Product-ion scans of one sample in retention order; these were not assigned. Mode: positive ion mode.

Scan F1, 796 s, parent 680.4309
677.3896 3
665.4560 7
664.4542 19
663.4545 36
609.3997 6
608.3902 23
607.3896 76
553.3341 7
552.3337 23
551.3289 88
497.2690 5
496.2667 33
495.2658 100
440.2119 8
439.1993 22
383.1398 4
381.3157 2
363.1721 2
153.0615 2

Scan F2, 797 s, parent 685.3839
665.4552 45
609.3997 61
608.3915 64
553.3349 65
552.3326 78
497.2729 75
496.2661 100
495.2662 41
440.2034 39
399.3257 25
381.3085 66
131.0832 66

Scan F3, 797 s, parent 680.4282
678.4956 2
665.4506 3
664.4543 21
663.4534 37
609.4000 4
608.3941 30
607.3900 72
553.3370 7
552.3325 38
551.3287 98
497.2755 7
496.2695 31
495.2653 100
441.2121 3
440.2096 5
439.2041 25
383.1374 5
381.3110 2

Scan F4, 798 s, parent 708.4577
706.4901 14
705.5121 4
687.4214 3
686.4339 7
665.4583 7
664.4536 44
663.4528 62
653.3276 3
650.3051 3
609.4073 10
608.3932 33
608.3320 3
607.3938 100
587.5427 4
584.3876 3
553.3352 8
552.3327 36
551.3273 83
497.2732 4
496.2654 38
495.2697 81
495.2171 6
441.3739 4
440.2090 6
439.2024 22
379.1321 3
351.1557 3
348.2553 3
328.0039 3
293.1302 3
260.1154 3
256.1869 3
229.1438 3
228.1933 3
191.1036 3
165.0794 3

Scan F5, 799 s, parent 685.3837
665.4590 35
609.3926 63
608.3936 33
553.3338 47
552.3345 79
497.2683 49
496.2693 100
495.2683 32
440.2093 26
381.3100 24
131.0808 21

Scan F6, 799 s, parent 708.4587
706.4918 8
706.4492 3
705.4819 3
689.5441 2
688.4527 2
686.4500 3
665.4587 6
664.4560 27
663.4554 78
663.3048 3
652.3383 3
609.4217 5
609.3965 4
608.3943 33
607.3894 86
553.3350 5
552.3300 31
551.3301 100
505.9599 3
497.2752 4
496.9201 2
496.4412 2
496.2692 23
495.2659 84
440.2330 2
440.1928 3
439.1988 15
390.2312 3
347.1069 2
326.2194 3
323.1732 2
319.1095 2
276.1667 2
221.1142 3
218.1623 2
178.1194 2

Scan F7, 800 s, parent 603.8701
601.5483 40
601.4585 43
587.4980 29
547.2682 41
543.3892 31
543.3254 39
500.0762 28
493.2671 28
490.3179 41
474.6587 33
471.3231 37
419.2298 34
377.2117 80
313.3121 52
298.1742 33
294.0591 30
283.1814 28
277.0953 33
269.0112 35
225.2589 55
221.1405 100
210.1282 34
188.1100 42
178.1179 40
177.1136 96
177.0477 39
166.0883 81
155.1078 35
137.0531 39
135.0821 33
133.0863 89
115.0867 30
102.0706 47

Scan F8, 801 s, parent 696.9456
694.5423 18
694.4549 29
693.5335 18
680.4724 28
677.4360 14
664.4730 20
663.4462 34
621.4218 14
607.3881 23
564.3705 25
563.3631 34
561.3618 19
551.3278 22
506.3335 28
505.3345 42
496.2793 24
484.3601 15
465.3324 14
447.2898 28
390.2581 22
389.2524 66
331.2098 28
323.1508 13
313.1996 18
303.1880 18
291.2126 41
233.1770 100
204.1551 50
186.1225 37
176.1406 15
175.1340 98
157.1234 20
157.1031 23
137.1037 23
117.0914 100
115.0750 30

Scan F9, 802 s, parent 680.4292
665.4578 4
664.4590 17
663.4532 40
609.3917 5
608.3942 25
607.3907 69
553.3339 6
552.3300 29
551.3276 94
497.2748 4
496.2688 30
495.2661 100
440.2101 5
439.2023 21
383.1436 4

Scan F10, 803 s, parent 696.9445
694.5268 17
694.4337 22
680.4655 16
679.4600 16
664.4544 19
663.4601 34
640.3180 15
621.4205 48
607.3873 40
564.3726 22
563.3730 39
562.3613 19
561.3666 17
551.3282 25
505.3320 67
503.3122 15
495.2753 16
465.3435 19
448.2927 32
447.2932 54
445.2729 26
407.2961 17
389.2534 24
371.2357 19
367.2691 18
350.2665 14
349.2495 16
313.1956 22
291.2146 21
233.1747 45
186.1271 22
175.1321 66
157.1214 28
157.1053 15
117.0913 100
115.0783 21

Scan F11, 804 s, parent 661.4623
608.3958 5
607.3902 19
552.3318 8
551.3280 34
496.2710 21
495.2651 58
440.2033 3
439.1986 20
405.2996 4
404.2959 18
403.2928 100
383.1430 4

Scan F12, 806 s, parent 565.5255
563.3821 6
563.3171 5
562.8667 4
548.5708 4
547.5662 5
521.1827 5
508.2561 5
504.3644 5
502.2085 4
477.2098 6
461.2041 5
327.3422 15
326.2686 12
311.3108 33
310.3102 98
310.2660 6
309.3229 12
303.1904 5
300.3087 5
299.3033 29
293.2086 4
284.2819 7
283.2764 9
282.2777 100
281.2962 12
251.1340 4
251.0591 4
247.1646 4
239.0952 4
233.2224 5
191.1735 6
189.0111 6
163.0681 6
121.0622 4
97.0636 6
95.0863 4

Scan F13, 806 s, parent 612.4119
589.3593 9
566.3325 9
555.3618 11
441.0193 9
429.0800 8
423.2361 8
405.2951 8
374.0864 11
372.2399 18
371.2304 23
370.2371 100
337.2006 9
325.1458 13
311.2977 8
310.3069 12
300.1287 11
298.9579 13
285.0117 10
284.2838 9
282.2850 17
251.1294 8
251.0908 8
235.1138 10
231.0620 10
223.0982 9
211.0919 9
193.0869 9
145.0970 10
140.1068 14
129.1017 11
125.0211 9
123.0420 9
115.0861 27

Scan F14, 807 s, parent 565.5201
563.4687 3
563.3689 4
563.3167 5
562.8589 3
505.3486 4
430.3222 3
421.1485 4
415.1631 3
403.3116 4
391.3268 4
372.1964 3
330.3405 4
327.3374 26
325.3265 3
312.3152 5
312.2799 4
311.3097 16
310.3085 100
309.3299 13
300.3053 3
299.3031 15
283.2777 10
282.2786 58
281.2970 5
271.1183 6
267.0797 3
253.1016 3
221.1092 4
205.0440 3
203.1794 3
195.0754 3
191.0964 3
183.1358 4
135.1139 4
121.1012 3
110.1039 4

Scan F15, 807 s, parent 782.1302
780.5048 22
661.5093 34
448.1187 25
447.1102 28
431.0886 46
429.0829 20
375.0783 32
373.0926 49
372.1041 39
362.0302 23
361.0265 35
360.0286 36
359.0616 20
359.0235 46
358.0656 28
357.0672 100
356.0679 76
355.0694 93
303.0187 27
302.0523 23
301.0587 85
300.0656 43
299.0585 69
298.0818 19
288.0059 18
287.0077 20
285.0082 21
253.1109 22
227.0388 26
225.0565 42
225.0439 39
224.0644 36
223.0606 53
169.0504 18
167.0547 24
118.0857 18

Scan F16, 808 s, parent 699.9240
697.3400 32
669.9307 25
621.4265 57
563.3770 57
562.3589 33
506.3492 28
505.3333 56
503.3130 41
465.0264 23
448.2914 23
447.2878 96
445.2477 23
429.2842 29
429.2195 35
389.2405 100
371.1007 29
359.0165 21
355.0685 56
331.2081 35
313.1969 31
293.1288 25
283.1845 27
282.2079 24
261.1108 24
243.2230 27
235.1256 22
234.1744 36
233.1725 82
222.1161 22
186.1241 35
175.1382 54
173.0854 22
123.0452 34
117.0903 79
100.0857 26
99.0759 29

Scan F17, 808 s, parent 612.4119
610.4678 9
609.4214 12
594.5915 11
566.5658 9
565.6034 9
565.5479 8
561.5388 8
535.2819 10
484.2993 10
478.4332 8
371.2311 23
370.2905 8
370.2317 100
365.1400 10
355.0684 9
330.3356 8
311.3161 11
310.3085 14
309.3254 10
304.0254 8
299.3030 12
283.2821 9
282.2731 9
279.1570 8
273.1692 7
263.0895 9
253.1108 7
251.0892 8
225.0997 11
217.0991 8
202.8618 7
196.9771 9
195.0957 8
181.0872 8
164.1219 8
107.0812 9

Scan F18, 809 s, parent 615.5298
613.5569 26
613.4567 65
613.3234 13
612.4513 100
584.3936 17
574.9905 14
559.5264 16
519.2926 11
497.3592 12
403.3196 21
371.3224 12
371.2398 41
370.2308 73
368.4139 15
357.2769 11
357.2216 15
353.1423 14
326.1694 13
309.1721 11
308.1861 14
303.1886 13
296.0390 12
295.1501 22
282.2749 15
270.0816 12
266.1793 20
249.9902 16
227.2019 14
227.0544 17
218.9728 11
197.0416 13
193.1151 23
177.0898 27
140.9003 13
135.0719 18
121.0686 22

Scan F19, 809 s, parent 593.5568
591.4728 18
591.3776 2
590.5587 3
590.4697 31
590.3855 2
559.5081 2
559.2813 2
527.4553 2
517.2712 2
443.0246 3
384.1326 2
366.3286 2
348.2360 4
338.3429 4
328.3391 5
327.3367 18
312.3169 2
311.3085 17
311.2755 2
310.3074 100
309.3260 15
275.1579 3
267.1211 3
236.0066 3
190.0609 2
179.1260 3
177.0938 3
171.1378 2
158.0699 2

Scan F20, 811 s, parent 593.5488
591.4756 26
590.4707 22
546.3873 3
533.4013 2
527.2062 2
476.3027 2
459.4318 2
371.0677 3
369.1920 2
348.2446 3
338.3423 3
328.3364 3
327.3336 10
312.3116 3
311.3123 31
310.3101 100
309.3276 13
287.1382 3
264.1296 2
263.1239 2
250.0705 3
242.2841 3
239.2424 3
225.2184 2
205.1272 3
198.1775 2
197.2375 2
193.1899 3
193.0866 2
191.0659 3
175.0340 2
168.1097 2
163.1066 2
137.0628 3
132.9901 4
115.0706 2

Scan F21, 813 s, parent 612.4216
610.3665 15
579.2596 15
566.5793 12
565.5607 27
551.4020 13
551.3563 13
518.2857 12
428.2560 16
387.1592 14
384.1038 13
371.2407 19
370.2322 100
353.1658 12
333.1709 11
311.3051 20
310.3081 67
309.3087 13
299.0596 14
297.2811 14
295.1495 14
282.2801 25
270.0411 13
267.1546 11
261.1324 19
236.0997 16
233.1729 11
229.0471 11
224.1043 17
211.0921 19
201.1139 19
185.0810 13
177.1212 14
168.0632 14
143.0455 12
125.0163 17
121.0991 15

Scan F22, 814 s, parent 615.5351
613.5635 65
613.4572 100
612.4536 73
612.3936 18
589.4249 13
583.3839 13
577.4577 13
570.1967 13
568.4755 15
561.2361 21
558.4631 13
555.2896 14
511.2845 13
510.4565 13
509.5549 17
503.3040 19
477.3580 18
441.4231 19
425.2498 14
423.1554 17
371.2339 61
370.2312 40
370.1869 13
331.1392 16
303.0634 14
292.2047 23
261.1532 16
229.0504 13
227.1222 14
197.1456 18
197.0750 16
165.0494 13
144.0100 20
134.0876 13

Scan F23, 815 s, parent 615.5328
613.5798 59
613.4590 100
612.6299 33
612.4597 82
594.3423 30
559.5249 26
555.4738 25
553.5000 33
527.4727 35
486.5904 25
481.5738 23
372.2511 25
371.2388 41
370.2313 100
361.0899 30
337.1807 30
328.3187 36
301.0846 24
295.1398 23
251.0298 27
237.1818 26
234.0958 25
228.1117 26

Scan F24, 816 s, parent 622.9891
621.4056 8
621.2792 10
620.5215 100
620.3757 7
619.5008 17
619.3749 6
606.4737 6
563.2230 7
540.0146 15
506.2919 6
503.2957 9
483.3666 7
477.9975 8
435.3388 9
415.9855 6
393.2180 6
383.3264 7
366.3144 10
365.3139 20
355.0257 7
349.9561 7
332.3495 9
323.1409 9
321.1622 6
319.2160 11
313.2065 10
313.1165 11
307.1525 9
295.1450 8
252.1243 7
250.8410 6
201.0119 7
181.0439 10
141.0615 8
121.0992 8
115.0867 7

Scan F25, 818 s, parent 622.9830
621.3281 7
621.1484 9
620.5211 100
620.3589 8
593.6044 7
589.5824 7
558.0278 14
541.2041 7
540.0154 25
477.9858 14
476.0365 6
463.3229 6
455.9852 13
448.3362 6
446.1196 6
445.3594 10
416.9834 8
398.8896 6
366.3190 21
365.3106 27
355.3616 11
341.1481 6
308.1534 6
291.9341 10
289.0627 6
285.1351 10
278.2542 6
259.0207 8
252.1070 9
250.2518 8
248.9082 7
217.1182 7
193.0847 7
183.0574 7
125.1366 7
115.0898 29

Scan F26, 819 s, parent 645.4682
643.6024 10
643.5168 18
642.5983 8
625.5711 8
617.9053 10
612.4227 8
588.7165 7
588.5598 20
587.5540 71
477.3907 9
416.2841 9
409.2714 8
389.3000 8
388.3034 23
387.2971 100
374.2581 7
367.3223 8
364.3232 7
360.0597 10
356.2592 8
325.0655 11
321.1606 8
312.2828 9
307.1551 9
293.1465 8
281.1317 8
268.0408 8
245.1066 8
237.1083 12
221.1144 8
205.0511 9
189.0883 9
177.1160 7
173.0753 7
149.1284 8
99.0752 7

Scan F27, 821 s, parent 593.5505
591.4745 7
591.2692 3
590.4680 13
555.4410 2
535.4193 2
534.4210 2
474.2520 2
376.0712 3
350.2536 2
348.2484 5
338.3366 4
329.1776 3
328.3417 8
327.3387 14
323.1462 2
311.3112 16
310.3123 100
309.3297 12
307.3051 2
305.1389 2
301.1770 2
286.1452 3
279.1251 3
269.2532 3
263.1324 2
251.1543 2
243.0573 2
237.1134 2
237.0620 2
211.0966 2
188.0860 3
179.1015 2
177.1007 4
167.1093 3
115.0704 3
95.0868 2

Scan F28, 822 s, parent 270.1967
255.1167 3
230.1354 2
227.1407 4
226.1434 20
225.1591 100
224.1248 5
210.1039 2
208.1584 2
207.1496 16
183.1124 2
179.1136 4
169.0835 4
168.1020 39
167.1156 10
158.1968 3
150.1014 2
148.0828 2
140.1086 19
140.0634 3
137.0941 3
135.0854 3
126.0873 7
110.1039 3
99.0666 2
98.0605 11
95.0838 3
95.0486 3

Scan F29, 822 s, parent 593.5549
591.5583 3
591.4726 12
591.3586 3
590.4800 6
547.2957 3
517.2910 3
477.0607 3
439.3244 3
395.2083 3
359.3283 3
353.2145 3
350.2577 3
337.3487 3
335.1758 4
328.3456 4
327.3375 17
312.3114 5
311.3111 19
310.3109 100
309.3322 16
307.0203 3
292.1814 3
282.3167 3
282.2815 4
282.1648 3
267.1148 3
254.1060 3
227.1948 3
195.0990 3
165.0462 4
155.1175 3
155.0187 3
132.9837 3
121.0748 4
113.0537 4
97.1020 4

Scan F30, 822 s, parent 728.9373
726.5263 57
693.8865 36
693.1884 39
679.4566 76
675.6351 39
615.5653 38
613.4593 43
595.2745 38
575.5534 46
563.3812 60
541.2822 38
506.3278 76
505.3138 44
505.2375 43
447.3005 68
389.2444 90
379.1832 50
371.2000 44
369.1801 51
355.1404 43
350.9902 37
349.1577 39
331.1235 48
329.2492 52
314.7793 60
291.2135 100
244.1284 38
233.1688 82
221.1177 66
217.0792 39
215.1797 46
186.1231 41
181.0852 40
175.1324 98
164.0847 53
115.0769 67

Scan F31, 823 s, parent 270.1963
233.0450 2
227.1482 3
226.1463 29
225.2424 3
225.1596 100
224.1278 9
210.1049 2
209.1488 3
208.1295 2
207.1493 24
196.1423 3
179.1187 3
178.1210 2
169.1056 5
169.0808 4
168.1509 2
168.1026 39
167.1203 13
166.0824 2
155.1195 2
150.0872 3
140.1400 3
140.1070 13
126.0946 2
123.1047 4
121.1015 2
109.0903 3
98.0615 10
97.0578 4

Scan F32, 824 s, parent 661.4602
661.4515 88
659.5016 61
657.4633 19
607.3986 25
605.2866 28
603.5262 28
602.5562 30
558.1328 24
551.3271 28
548.1183 19
545.3873 20
544.3149 26
534.4639 20
495.2697 65
492.3326 19
419.2797 70
405.2311 25
403.2894 100
389.2746 42
345.1662 25
329.1886 22
327.1668 23
303.2670 19
282.1504 18
270.1271 19
247.1043 17
217.1044 19
215.1687 20
200.9916 22
196.1082 18
195.1365 20
137.0561 21
136.0606 17
127.1214 28
115.0655 21
105.0015 18

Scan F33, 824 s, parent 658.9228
657.3077 43
657.2698 57
656.4652 100
655.5291 70
655.3833 42
641.5802 56
603.5094 46
601.5654 71
601.4980 42
599.2604 45
597.3295 64
588.5475 44
567.3248 59
559.5343 56
543.3218 47
464.3562 42
419.2870 57
403.2908 59
397.2971 55
381.3122 59
352.2524 51
336.0067 56
320.1111 59
319.2112 47
293.1521 71
286.1312 62
276.2243 47
275.1971 48
253.0894 45
241.1297 59
223.0872 61
215.1624 44
212.0941 48
173.0928 52
131.0823 79
125.0667 59

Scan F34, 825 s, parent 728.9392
679.4996 23
671.4763 29
661.5192 32
646.5139 33
621.4154 60
615.5934 46
595.1995 25
565.3319 24
564.3887 63
563.3824 64
507.3421 22
506.3327 49
505.3328 48
448.2991 59
447.2890 58
447.2566 25
398.1747 22
390.2610 37
389.2515 59
343.2091 39
331.2117 45
326.1604 21
322.2131 24
302.7053 25
291.2134 40
262.1991 21
233.1726 79
215.1516 21
212.1152 28
186.1261 32
175.1314 100
157.1235 53
155.1093 24
119.0842 24
117.0911 71
113.0474 21

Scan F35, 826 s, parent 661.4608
661.4602 100
659.5056 60
627.4580 11
602.5582 15
579.2728 11
575.3609 11
557.5178 11
552.3219 10
551.3297 19
496.2599 24
495.2794 30
434.2401 11
423.1932 11
420.2979 13
419.2933 18
407.2964 13
405.0903 14
403.2914 99
399.2469 11
397.2223 12
389.2844 14
383.1407 12
356.2077 11
348.2444 16
347.2894 11
295.1918 12
295.1166 11
271.1108 10
252.1391 14
209.1174 13
204.1187 14
197.0711 12
183.0710 13
177.0837 11
163.0512 10
153.0661 17

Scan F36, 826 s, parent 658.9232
657.1940 36
605.2112 28
602.5375 35
601.3918 36
599.5244 28
599.2822 46
587.5525 33
558.4703 29
543.3255 33
485.1462 33
484.9837 32
459.2847 33
423.1277 42
407.1085 34
404.3214 40
403.3024 46
397.3023 36
381.3130 100
369.2254 34
354.0326 36
253.1415 34
237.1185 43
233.1748 44
227.1825 31
219.0530 31
213.1604 28
209.0741 32
197.0803 65
181.0836 62
157.1268 47
155.0778 32
131.0821 42
125.0166 35
115.0736 31
102.0633 44
101.0715 33

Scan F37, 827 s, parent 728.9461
726.6273 29
726.5450 32
686.4365 42
685.4333 59
679.4838 27
677.4397 55
621.4223 93
615.5329 28
563.3825 45
505.3247 52
503.3116 42
448.0589 26
447.3019 44
429.2827 62
389.2527 57
375.2165 30
371.2458 39
360.7487 33
331.2094 58
315.1949 29
313.0267 26
294.2180 27
291.2166 37
290.1361 27
276.1283 33
244.1578 34
215.1480 50
215.1194 42
198.0837 29
186.1235 43
173.1361 29
162.9749 29
158.1185 32
157.1003 100
117.0933 32
115.0777 29

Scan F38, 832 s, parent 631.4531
629.5201 100
628.4567 9
616.4534 7
518.4675 7
504.3111 10
454.2405 7
432.1851 8
421.1681 8
392.2632 7
391.2551 9
390.2774 10
389.2769 21
388.3011 15
387.2967 52
373.2805 28
355.0611 8
335.2230 7
325.1678 8
291.1726 6
289.1393 8
283.0324 9
253.1011 7
242.0789 7
241.0712 10
227.1245 6
225.0699 8
209.0758 6
206.8975 7
205.1187 8
196.9792 6
196.0683 10
195.0618 11
193.0778 9
179.0459 7
178.1315 7
121.9022 7

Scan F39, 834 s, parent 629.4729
627.4645 10
593.3427 8
567.3612 9
525.4557 9
512.1682 9
509.3912 8
504.3054 12
464.2911 8
403.2914 25
403.2461 10
397.1297 9
389.2785 26
388.3239 9
388.2915 14
387.2990 100
374.2995 9
370.2351 24
356.0797 10
351.1820 8
328.1528 9
303.1904 12
291.1585 12
275.0362 8
267.1141 10
251.1609 8
246.0812 8
241.0695 19
223.0645 10
213.1004 8
187.0584 9
181.0816 8
179.0657 16
175.1093 12
169.0506 8
164.0360 8
137.0528 8

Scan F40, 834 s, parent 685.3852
683.5048 24
683.4238 19
631.5643 15
631.5128 25
630.5243 28
629.5220 100
628.4687 19
620.4213 12
557.0409 13
511.1685 22
497.2312 18
442.2813 15
429.0887 14
423.0984 15
421.0025 14
397.1744 12
387.3069 12
372.2465 12
359.0276 57
353.1606 12
324.1825 14
323.1746 13
313.1169 13
307.1638 13
305.0919 17
305.0267 13
299.0985 12
289.0152 13
285.0080 23
257.0971 15
230.0553 14
225.0442 21
193.0825 18
184.0644 13
153.1305 13
137.0546 12

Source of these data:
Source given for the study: Colostethus panamansis
Instrument: maXis
Sample: medium: R2A broth; extract: ethyl acetate; setting: dorsal skin
Project: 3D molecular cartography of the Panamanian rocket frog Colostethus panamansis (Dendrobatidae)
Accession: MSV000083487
